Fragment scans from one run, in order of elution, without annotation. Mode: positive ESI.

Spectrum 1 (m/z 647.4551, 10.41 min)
+++ (>50%):
647.450
++ (15-50%):
211.062 / 213.074 / 535.331 / 587.431
+ (<15%):
187.076 / 188.080 / 215.048 / 319.175 / 474.292 / 475.303 / 509.465 / 538.340 / 588.427

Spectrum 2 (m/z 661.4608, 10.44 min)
+++ (>50%):
509.461 / 523.471
++ (15-50%):
299.255 / 524.476 / 603.476
+ (<15%):
187.087 / 207.211 / 265.125 / 285.257 / 290.137 / 297.196 / 510.451 / 658.487 / 659.448

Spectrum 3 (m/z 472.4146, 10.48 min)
+++ (>50%):
284.296 / 366.373
+ (<15%):
204.185 / 218.187 / 219.171 / 245.223 / 251.046 / 260.165 / 266.281 / 267.264 / 285.297 / 338.309 / 366.171 / 367.377

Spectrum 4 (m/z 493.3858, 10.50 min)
+++ (>50%):
381.262 / 493.388
++ (15-50%):
269.139 / 270.139 / 382.264
+ (<15%):
241.168 / 249.172 / 294.202 / 320.043 / 396.136 / 396.335 / 408.362 / 409.229 / 477.358

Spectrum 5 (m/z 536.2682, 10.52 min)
+++ (>50%):
295.210
++ (15-50%):
296.215 / 369.287 / 370.285
+ (<15%):
173.129 / 189.173 / 197.140 / 211.113 / 219.212 / 221.135 / 243.210 / 261.231 / 282.276 / 297.202

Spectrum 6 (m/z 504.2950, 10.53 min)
+++ (>50%):
167.996
++ (15-50%):
168.999 / 245.227 / 284.292
+ (<15%):
168.042 / 179.177 / 215.144 / 221.220 / 263.236 / 264.238 / 345.369 / 415.361 / 457.281 / 502.495

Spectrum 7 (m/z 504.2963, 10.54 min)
+++ (>50%):
167.993
++ (15-50%):
245.226
+ (<15%):
168.030 / 168.997 / 169.994 / 187.112 / 222.193 / 242.296 / 263.235 / 268.296 / 284.299 / 338.252 / 414.370 / 471.301

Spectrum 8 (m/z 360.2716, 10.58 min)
+++ (>50%):
360.273
+ (<15%):
216.141 / 219.122 / 233.917 / 242.149 / 273.106 / 309.029 / 346.119 / 358.199

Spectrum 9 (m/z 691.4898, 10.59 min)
+++ (>50%):
299.259 / 453.215 / 523.470 / 535.474 / 551.502 / 552.508 / 565.339 / 691.486
++ (15-50%):
394.315 / 439.201 / 536.487 / 566.341 / 575.508 / 579.360

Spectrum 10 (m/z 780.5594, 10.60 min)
+++ (>50%):
780.559
+ (<15%):
225.220 / 287.054 / 294.007 / 356.071 / 423.193 / 520.387 / 524.322 / 525.328 / 538.336 / 539.344 / 557.290 / 661.348 / 776.578

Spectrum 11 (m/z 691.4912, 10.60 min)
+++ (>50%):
299.258 / 439.201 / 453.217 / 535.465 / 551.501 / 565.343
++ (15-50%):
219.216 / 268.258 / 327.077 / 523.468 / 536.483 / 552.506 / 566.350 / 579.358

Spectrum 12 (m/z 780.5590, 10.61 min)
+++ (>50%):
780.560
+ (<15%):
186.077 / 233.175 / 249.247 / 355.072 / 356.070 / 357.068 / 510.300 / 524.322 / 525.325 / 538.338 / 539.349 / 576.414 / 777.556

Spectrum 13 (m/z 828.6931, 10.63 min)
+++ (>50%):
309.280
++ (15-50%):
310.284
+ (<15%):
187.146 / 193.193 / 233.094 / 259.136 / 265.134 / 291.256 / 296.027 / 299.253 / 311.288 / 335.292 / 498.240 / 547.376

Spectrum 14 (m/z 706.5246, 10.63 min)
+++ (>50%):
691.482
++ (15-50%):
177.091 / 265.178 / 266.181 / 313.274 / 337.231 / 425.321 / 439.206 / 535.474 / 565.340 / 566.349 / 579.359 / 692.503 / 706.528

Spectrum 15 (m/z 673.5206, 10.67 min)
+++ (>50%):
177.087 / 337.233
++ (15-50%):
193.121 / 265.178 / 338.234 / 497.383 / 535.471
+ (<15%):
178.093 / 299.255 / 353.274 / 498.383 / 509.233 / 558.386 / 670.524

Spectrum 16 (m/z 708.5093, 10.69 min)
+++ (>50%):
579.357 / 691.486 / 692.489 / 706.523
++ (15-50%):
299.258 / 313.274 / 453.222 / 523.474 / 535.472 / 536.498 / 565.342 / 566.347 / 693.493
+ (<15%):
439.203

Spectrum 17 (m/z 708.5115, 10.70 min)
+++ (>50%):
523.470 / 691.483
++ (15-50%):
299.258 / 453.216 / 565.345 / 692.487 / 706.524
+ (<15%):
313.273 / 314.281 / 439.205 / 535.475 / 579.359 / 594.405 / 693.494

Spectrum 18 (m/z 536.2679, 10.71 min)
+++ (>50%):
282.278 / 295.209
++ (15-50%):
177.165 / 199.963 / 223.144 / 230.174 / 233.229 / 243.219 / 251.052 / 267.209 / 299.308 / 313.209 / 534.419 / 534.483

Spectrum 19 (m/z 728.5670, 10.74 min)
+++ (>50%):
188.094 / 195.001 / 419.216 / 561.304
++ (15-50%):
170.081 / 299.257 / 313.270 / 433.229 / 536.479 / 537.489 / 562.311 / 563.289 / 594.372 / 725.490

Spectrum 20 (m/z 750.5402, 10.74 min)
+++ (>50%):
750.547
++ (15-50%):
565.346 / 691.488 / 692.487
+ (<15%):
265.073 / 311.258 / 327.072 / 439.212 / 508.329 / 509.334 / 566.355 / 579.358 / 693.488 / 748.647

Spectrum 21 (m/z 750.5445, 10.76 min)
+++ (>50%):
750.550
++ (15-50%):
691.482 / 692.479
+ (<15%):
176.156 / 251.043 / 279.069 / 439.192 / 453.212 / 508.327 / 508.363 / 561.472 / 565.349 / 566.377 / 576.515

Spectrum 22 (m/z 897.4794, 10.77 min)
+++ (>50%):
563.232 / 564.233 / 619.294 / 675.353
++ (15-50%):
415.179 / 565.243 / 620.299 / 676.344
+ (<15%):
453.237 / 560.897 / 615.246 / 677.344 / 767.338 / 807.987

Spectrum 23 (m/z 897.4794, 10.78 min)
+++ (>50%):
563.226 / 619.290
++ (15-50%):
415.170 / 564.233 / 675.349 / 676.379
+ (<15%):
513.246 / 619.335 / 620.284 / 678.356 / 711.299 / 731.412 / 767.343 / 823.405

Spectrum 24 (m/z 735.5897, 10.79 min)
+++ (>50%):
391.256
++ (15-50%):
279.140 / 521.396 / 652.539 / 732.434 / 735.595
+ (<15%):
251.200 / 392.249 / 409.270 / 493.398 / 539.395 / 541.425 / 577.459 / 599.505

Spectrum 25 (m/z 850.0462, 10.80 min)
+++ (>50%):
807.999
++ (15-50%):
271.181 / 486.826 / 808.978 / 845.557 / 846.834
+ (<15%):
207.037 / 267.009 / 285.006 / 297.279 / 355.078 / 378.149 / 444.290 / 808.065

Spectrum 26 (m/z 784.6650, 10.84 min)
+++ (>50%):
309.277
+ (<15%):
173.130 / 279.091 / 310.286 / 311.299 / 319.173 / 357.108 / 384.154 / 391.194 / 457.187 / 488.299 / 488.365 / 533.374 / 782.423

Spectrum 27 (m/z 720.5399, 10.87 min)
+++ (>50%):
720.539
++ (15-50%):
195.003 / 496.293 / 608.422 / 609.415
+ (<15%):
299.255 / 324.145 / 535.468 / 550.487 / 579.357 / 610.422 / 705.498 / 706.490 / 707.503

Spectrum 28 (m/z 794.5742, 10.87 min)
+++ (>50%):
794.576
+ (<15%):
241.089 / 275.137 / 523.470 / 524.323 / 525.337 / 552.348 / 553.350 / 554.373 / 618.446 / 790.561 / 790.625 / 791.618 / 792.565

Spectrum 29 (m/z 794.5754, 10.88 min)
+++ (>50%):
794.576
+ (<15%):
197.141 / 226.069 / 246.947 / 273.185 / 284.964 / 308.296 / 524.319 / 525.333 / 552.347 / 552.400 / 553.351 / 791.578 / 792.580

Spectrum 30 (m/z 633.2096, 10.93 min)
+++ (>50%):
354.100 / 466.224
++ (15-50%):
203.081 / 215.175 / 243.180 / 245.133 / 299.239 / 396.143 / 410.163 / 467.228 / 468.234 / 633.208
+ (<15%):
266.200 / 356.089

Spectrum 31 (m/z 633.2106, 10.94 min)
+++ (>50%):
466.226
++ (15-50%):
354.096 / 396.150 / 410.154 / 467.227
+ (<15%):
257.226 / 265.191 / 298.030 / 299.234 / 340.086 / 341.089 / 355.098 / 523.392 / 633.210

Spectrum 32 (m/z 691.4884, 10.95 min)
+++ (>50%):
453.216 / 689.497 / 691.492
++ (15-50%):
328.082 / 439.204 / 535.472 / 551.503 / 565.344 / 566.343 / 577.376
+ (<15%):
327.079 / 552.498 / 578.380 / 670.409

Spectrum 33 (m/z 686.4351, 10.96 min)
+++ (>50%):
239.057 / 669.404
++ (15-50%):
221.043 / 240.058 / 353.088 / 453.223 / 479.232 / 523.467 / 543.266 / 545.450 / 565.344 / 591.353 / 592.363 / 670.405

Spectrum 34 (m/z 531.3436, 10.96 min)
+++ (>50%):
432.240
++ (15-50%):
167.992 / 404.244 / 405.249 / 406.245 / 433.246 / 434.236
+ (<15%):
210.182 / 227.204 / 364.279 / 432.336 / 515.456 / 529.345 / 529.480

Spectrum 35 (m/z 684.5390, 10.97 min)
+++ (>50%):
221.043 / 239.054 / 669.402
++ (15-50%):
353.090 / 453.220 / 465.220 / 543.266 / 565.342 / 591.360 / 670.405
+ (<15%):
327.078 / 431.140 / 523.477 / 557.283

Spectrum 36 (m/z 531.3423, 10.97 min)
+++ (>50%):
432.241
++ (15-50%):
404.242 / 433.236
+ (<15%):
167.993 / 183.141 / 213.072 / 276.231 / 284.292 / 335.233 / 365.373 / 373.250 / 405.238 / 406.244 / 529.400

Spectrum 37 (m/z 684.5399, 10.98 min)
+++ (>50%):
221.046 / 239.055 / 241.071 / 669.408
++ (15-50%):
195.063 / 198.091 / 223.060 / 465.223 / 543.267 / 565.346 / 566.347 / 591.359 / 592.365 / 670.408

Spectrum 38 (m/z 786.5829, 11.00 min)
+++ (>50%):
786.583
++ (15-50%):
184.074 / 674.457 / 784.571
+ (<15%):
195.012 / 200.164 / 275.146 / 282.102 / 290.137 / 309.276 / 323.294 / 336.148 / 338.153 / 783.582

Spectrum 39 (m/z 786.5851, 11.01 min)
+++ (>50%):
786.585
++ (15-50%):
784.571
+ (<15%):
233.084 / 273.143 / 279.091 / 281.101 / 299.118 / 309.280 / 337.142 / 341.144 / 501.360 / 674.449 / 783.580 / 784.142

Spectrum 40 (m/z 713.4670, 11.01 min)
+++ (>50%):
523.469 / 713.469
++ (15-50%):
195.003 / 299.256 / 524.472 / 557.449
+ (<15%):
300.262 / 313.272 / 328.986 / 417.244 / 535.464 / 558.448 / 567.351 / 710.445

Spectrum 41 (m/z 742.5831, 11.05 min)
+++ (>50%):
195.005 / 739.451 / 739.492
++ (15-50%):
188.095 / 309.279 / 419.218 / 445.230 / 448.228 / 549.483 / 550.496 / 551.501 / 571.464 / 683.417 / 740.502

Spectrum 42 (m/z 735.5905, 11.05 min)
+++ (>50%):
391.263 / 409.266 / 521.390
++ (15-50%):
233.126 / 279.131 / 313.272 / 392.267 / 549.487 / 550.507 / 624.461 / 651.535 / 652.529 / 732.497 / 733.489

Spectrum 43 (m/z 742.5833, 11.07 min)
+++ (>50%):
188.092 / 195.000 / 309.279
++ (15-50%):
186.080 / 196.008 / 198.973 / 310.281 / 437.343 / 542.188 / 549.490 / 550.495 / 684.583 / 739.506 / 740.503

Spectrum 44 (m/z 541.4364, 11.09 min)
+++ (>50%):
401.282 / 541.439
++ (15-50%):
261.122 / 402.287 / 419.289
+ (<15%):
175.020 / 294.180 / 296.289 / 299.252 / 354.026 / 374.287 / 400.949 / 457.152 / 527.407

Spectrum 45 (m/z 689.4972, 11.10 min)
+++ (>50%):
689.495
++ (15-50%):
241.073 / 577.378
+ (<15%):
223.060 / 299.262 / 453.217 / 465.242 / 523.468 / 535.477 / 536.480 / 565.343 / 578.394 / 579.380 / 687.483

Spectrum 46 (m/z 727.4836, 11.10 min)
+++ (>50%):
727.485
+ (<15%):
195.005 / 299.254 / 313.272 / 535.477 / 537.492 / 580.365 / 706.500 / 707.497 / 723.521 / 724.536 / 725.470 / 725.513 / 725.570

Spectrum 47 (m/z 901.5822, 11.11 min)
+++ (>50%):
591.262 / 592.270 / 623.288
++ (15-50%):
533.245 / 564.266 / 870.560 / 901.581
+ (<15%):
217.098 / 286.243 / 531.236 / 532.239 / 559.223 / 605.546 / 626.281

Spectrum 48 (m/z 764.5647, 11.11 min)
+++ (>50%):
705.492
++ (15-50%):
211.146 / 247.189 / 305.097 / 424.263 / 424.293 / 526.445 / 554.405 / 577.512 / 579.363 / 580.358 / 634.312 / 706.504
+ (<15%):
239.134

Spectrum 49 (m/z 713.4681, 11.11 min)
+++ (>50%):
195.005 / 523.476 / 524.467 / 713.459
++ (15-50%):
237.076 / 299.253 / 309.282 / 337.346 / 535.476
+ (<15%):
445.192 / 539.485 / 558.449 / 567.361 / 650.441

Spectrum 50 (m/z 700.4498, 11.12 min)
+++ (>50%):
557.283 / 683.421 / 684.426
++ (15-50%):
271.110 / 279.193 / 327.077 / 431.144 / 453.219 / 479.226 / 558.280 / 579.363 / 580.357 / 685.408
+ (<15%):
223.069

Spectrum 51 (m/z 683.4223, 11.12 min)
+++ (>50%):
240.057 / 523.470 / 683.419
++ (15-50%):
195.097 / 239.054 / 327.082 / 453.218 / 480.242 / 551.318 / 557.292 / 579.378 / 580.365 / 605.383 / 681.523

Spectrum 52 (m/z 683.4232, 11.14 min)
+++ (>50%):
523.479 / 557.280 / 605.381 / 681.529 / 683.417
++ (15-50%):
197.120 / 239.057 / 384.324 / 453.212 / 479.250 / 558.278 / 579.352 / 580.361 / 645.402

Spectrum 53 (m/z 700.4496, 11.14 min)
+++ (>50%):
557.280 / 683.427 / 684.422
++ (15-50%):
215.046 / 325.200 / 453.223 / 558.288 / 579.364 / 605.381 / 606.378 / 685.438
+ (<15%):
297.204 / 355.077 / 481.238

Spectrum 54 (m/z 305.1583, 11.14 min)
+++ (>50%):
305.160
++ (15-50%):
176.106 / 205.180 / 223.866 / 303.264
+ (<15%):
221.170 / 240.876 / 261.167 / 300.369 / 303.175

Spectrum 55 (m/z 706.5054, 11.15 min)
+++ (>50%):
453.218 / 579.355
++ (15-50%):
327.077 / 580.358 / 691.488 / 706.509
+ (<15%):
190.141 / 227.198 / 362.340 / 454.224 / 455.233 / 535.318 / 565.341 / 593.370

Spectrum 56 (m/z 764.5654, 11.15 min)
+++ (>50%):
764.557
++ (15-50%):
198.977 / 240.098 / 299.055 / 305.092 / 343.136 / 360.031 / 579.369 / 580.374 / 661.436 / 705.406 / 705.497 / 706.493 / 737.491

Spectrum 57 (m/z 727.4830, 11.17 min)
+++ (>50%):
727.481
+ (<15%):
195.007 / 198.085 / 267.062 / 299.260 / 313.277 / 360.052 / 433.236 / 535.471 / 537.480 / 556.355 / 581.366 / 582.385 / 683.426

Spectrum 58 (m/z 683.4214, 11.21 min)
+++ (>50%):
453.219 / 479.235 / 557.283 / 579.355 / 605.379
++ (15-50%):
327.079 / 353.098 / 431.143 / 480.228 / 523.465 / 580.369 / 581.362 / 606.370 / 683.423

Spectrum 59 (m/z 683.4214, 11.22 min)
+++ (>50%):
453.219 / 579.357 / 605.377 / 683.417
++ (15-50%):
327.082 / 353.100 / 454.225 / 479.236 / 523.470 / 557.278 / 563.468 / 580.364 / 680.463 / 681.610

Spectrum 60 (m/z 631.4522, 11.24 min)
+++ (>50%):
563.466
++ (15-50%):
232.078 / 355.068 / 356.071 / 564.471
+ (<15%):
217.101 / 265.182 / 266.199 / 299.261 / 301.141 / 317.212 / 358.069 / 369.255 / 629.582

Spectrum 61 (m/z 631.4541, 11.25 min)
+++ (>50%):
563.466
++ (15-50%):
231.087 / 265.194 / 564.472 / 629.455
+ (<15%):
266.201 / 277.196 / 285.037 / 286.002 / 303.181 / 346.301 / 351.336 / 450.296 / 575.463

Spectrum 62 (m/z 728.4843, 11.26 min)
+++ (>50%):
728.485
+ (<15%):
195.006 / 217.193 / 241.083 / 300.263 / 348.267 / 419.218 / 522.440 / 579.339 / 611.501 / 629.494 / 707.497 / 725.450 / 726.364

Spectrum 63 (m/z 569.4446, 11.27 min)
+++ (>50%):
175.015 / 231.077
++ (15-50%):
287.137 / 523.461
+ (<15%):
175.037 / 199.058 / 213.043 / 282.269 / 300.258 / 302.318 / 387.274 / 391.191 / 395.192 / 480.422

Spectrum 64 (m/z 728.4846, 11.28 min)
+++ (>50%):
728.485
++ (15-50%):
195.006
+ (<15%):
177.162 / 307.189 / 328.094 / 387.337 / 450.296 / 512.445 / 538.498 / 552.515 / 581.374 / 708.509 / 724.623 / 726.515

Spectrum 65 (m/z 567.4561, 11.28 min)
+++ (>50%):
175.016 / 231.076
+ (<15%):
176.021 / 219.027 / 223.145 / 232.082 / 249.092 / 298.272 / 305.121 / 311.307 / 341.273 / 395.049 / 449.896 / 550.184

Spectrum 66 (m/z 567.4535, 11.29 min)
+++ (>50%):
231.078
++ (15-50%):
175.016 / 232.080
+ (<15%):
176.025 / 310.312 / 311.253 / 325.031 / 326.316 / 368.353 / 480.436 / 564.492 / 564.541 / 565.345 / 565.523

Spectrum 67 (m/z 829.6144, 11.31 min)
+++ (>50%):
829.614
+ (<15%):
195.122 / 232.115 / 235.198 / 249.130 / 305.009 / 307.262 / 308.269 / 359.893 / 383.148 / 521.377 / 743.988 / 747.513 / 770.563

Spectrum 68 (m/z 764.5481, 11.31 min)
+++ (>50%):
705.502 / 706.503
++ (15-50%):
579.361 / 580.361 / 727.480
+ (<15%):
177.171 / 201.030 / 266.964 / 299.064 / 453.215 / 575.504 / 638.350 / 705.406 / 707.508

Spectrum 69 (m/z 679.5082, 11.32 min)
+++ (>50%):
495.268 / 551.332
++ (15-50%):
176.131 / 219.116 / 267.125 / 291.138 / 317.150 / 361.349 / 406.246 / 439.203 / 552.333 / 594.530 / 607.377 / 608.400

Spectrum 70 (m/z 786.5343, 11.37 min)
+++ (>50%):
495.264 / 551.329 / 607.396
++ (15-50%):
496.264 / 552.333 / 608.397 / 664.456 / 783.419
+ (<15%):
346.250 / 547.171 / 553.334 / 558.491 / 663.453 / 784.162

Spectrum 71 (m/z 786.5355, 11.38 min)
+++ (>50%):
607.395
++ (15-50%):
495.263 / 551.325 / 552.333 / 607.275 / 608.392 / 609.392 / 663.446
+ (<15%):
250.047 / 478.286 / 664.503 / 665.460 / 727.483 / 782.879

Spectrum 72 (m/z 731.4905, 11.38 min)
+++ (>50%):
728.488 / 729.490
++ (15-50%):
475.254 / 551.339 / 607.389 / 686.435 / 687.439 / 687.473 / 727.489
+ (<15%):
196.012 / 688.453 / 693.016 / 722.379 / 728.365

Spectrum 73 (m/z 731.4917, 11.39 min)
+++ (>50%):
687.437 / 727.486 / 728.485
++ (15-50%):
551.326 / 686.443 / 729.491
+ (<15%):
195.004 / 196.003 / 264.250 / 495.268 / 535.474 / 607.394 / 664.462 / 688.453

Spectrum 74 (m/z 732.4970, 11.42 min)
+++ (>50%):
728.491 / 729.496
++ (15-50%):
195.002 / 433.238 / 563.458 / 730.494
+ (<15%):
173.135 / 176.989 / 276.104 / 537.499 / 577.540 / 608.400 / 663.458 / 687.455

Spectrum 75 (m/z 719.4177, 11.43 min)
+++ (>50%):
705.499
++ (15-50%):
453.221 / 579.358 / 706.502 / 719.417
+ (<15%):
195.003 / 327.079 / 495.261 / 523.467 / 546.451 / 551.324 / 580.359 / 607.404 / 663.453

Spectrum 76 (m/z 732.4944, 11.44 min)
+++ (>50%):
728.486 / 729.490
++ (15-50%):
195.006 / 433.229 / 730.502
+ (<15%):
439.225 / 495.255 / 536.488 / 537.497 / 547.486 / 551.329 / 687.441 / 730.641 / 732.488

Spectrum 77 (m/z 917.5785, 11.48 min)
+++ (>50%):
579.259 / 885.547
++ (15-50%):
217.097 / 261.219 / 580.271 / 607.266 / 639.285 / 640.274 / 641.274 / 642.284 / 789.979 / 859.576 / 886.530 / 917.569

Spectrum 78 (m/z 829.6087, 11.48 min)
+++ (>50%):
299.065 / 829.618
++ (15-50%):
225.048 / 355.065
+ (<15%):
266.128 / 300.079 / 356.083 / 415.044 / 425.280 / 626.436 / 645.458 / 706.475 / 795.539 / 827.644

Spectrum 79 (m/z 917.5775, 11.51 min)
+++ (>50%):
639.271 / 885.545
++ (15-50%):
233.178 / 495.296 / 503.249 / 552.272 / 579.259 / 580.274 / 607.259 / 640.288 / 672.413 / 800.535 / 886.535 / 887.092

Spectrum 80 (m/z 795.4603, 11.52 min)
+++ (>50%):
795.452
++ (15-50%):
579.358
+ (<15%):
234.255 / 249.077 / 286.975 / 456.375 / 457.263 / 483.057 / 509.200 / 705.502 / 727.479 / 742.660 / 791.708 / 793.487

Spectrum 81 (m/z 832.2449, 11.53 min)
+++ (>50%):
355.072
++ (15-50%):
239.100 / 299.065 / 356.072 / 357.069 / 415.040
+ (<15%):
221.088 / 281.053 / 300.061 / 359.032 / 360.027 / 373.079 / 416.038 / 830.615

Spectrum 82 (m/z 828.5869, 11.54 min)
+++ (>50%):
355.070
++ (15-50%):
239.095 / 299.062 / 373.083 / 400.986 / 415.041 / 429.087 / 706.499
+ (<15%):
221.100 / 225.044 / 237.166 / 309.285 / 491.263 / 705.497

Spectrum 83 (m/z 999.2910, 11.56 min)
+++ (>50%):
299.065 / 355.071
++ (15-50%):
225.041 / 281.052 / 300.073 / 341.015 / 356.070 / 359.027 / 361.029 / 371.099 / 372.102 / 373.081 / 429.089 / 430.087

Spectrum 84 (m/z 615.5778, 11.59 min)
+++ (>50%):
615.575
++ (15-50%):
251.161
+ (<15%):
397.011 / 402.970 / 415.277 / 480.390 / 490.307 / 502.523 / 600.470 / 612.482 / 613.460 / 613.542 / 613.929

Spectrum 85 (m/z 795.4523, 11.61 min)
+++ (>50%):
795.452
++ (15-50%):
283.260 / 311.300 / 599.392 / 793.480
+ (<15%):
239.143 / 282.146 / 283.292 / 309.184 / 329.203 / 559.305 / 670.422 / 678.943 / 791.445

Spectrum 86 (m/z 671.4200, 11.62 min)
+++ (>50%):
671.419
++ (15-50%):
310.310 / 669.580
+ (<15%):
308.135 / 363.066 / 385.174 / 435.067 / 452.345 / 507.365 / 511.407 / 556.474 / 557.490 / 614.539 / 669.687

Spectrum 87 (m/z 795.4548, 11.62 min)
+++ (>50%):
795.455
++ (15-50%):
240.088 / 283.270 / 327.224 / 350.308 / 705.502
+ (<15%):
255.229 / 256.232 / 279.165 / 329.115 / 487.257 / 487.313 / 728.485 / 736.701

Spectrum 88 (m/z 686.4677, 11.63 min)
+++ (>50%):
299.274 / 523.486 / 524.472 / 545.450 / 546.456 / 684.584
++ (15-50%):
257.193 / 297.274 / 323.127 / 401.193 / 401.326 / 475.286 / 545.379 / 641.447

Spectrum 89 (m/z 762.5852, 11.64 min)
+++ (>50%):
579.356 / 705.496 / 706.504 / 762.592
++ (15-50%):
322.147 / 382.227 / 453.218 / 525.348 / 541.355 / 579.570 / 580.349 / 606.466 / 674.695 / 737.506

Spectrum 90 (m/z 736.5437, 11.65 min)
+++ (>50%):
593.383 / 719.519
++ (15-50%):
177.170 / 327.299 / 453.224 / 461.218 / 476.236 / 549.480 / 550.485 / 579.369 / 580.351 / 720.517
+ (<15%):
195.002 / 594.396

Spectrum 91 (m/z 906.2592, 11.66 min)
+++ (>50%):
239.096 / 355.071 / 429.093
++ (15-50%):
221.083 / 225.042 / 299.063 / 341.019 / 356.075 / 359.027 / 360.030 / 430.090
+ (<15%):
241.092 / 301.056 / 431.095

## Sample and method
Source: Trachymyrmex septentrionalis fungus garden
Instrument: maXis
Material: fungus garden
Extract: dichloromethane/methanol
Method: C18 reversed phase, ESI, maXis Q-TOF
Data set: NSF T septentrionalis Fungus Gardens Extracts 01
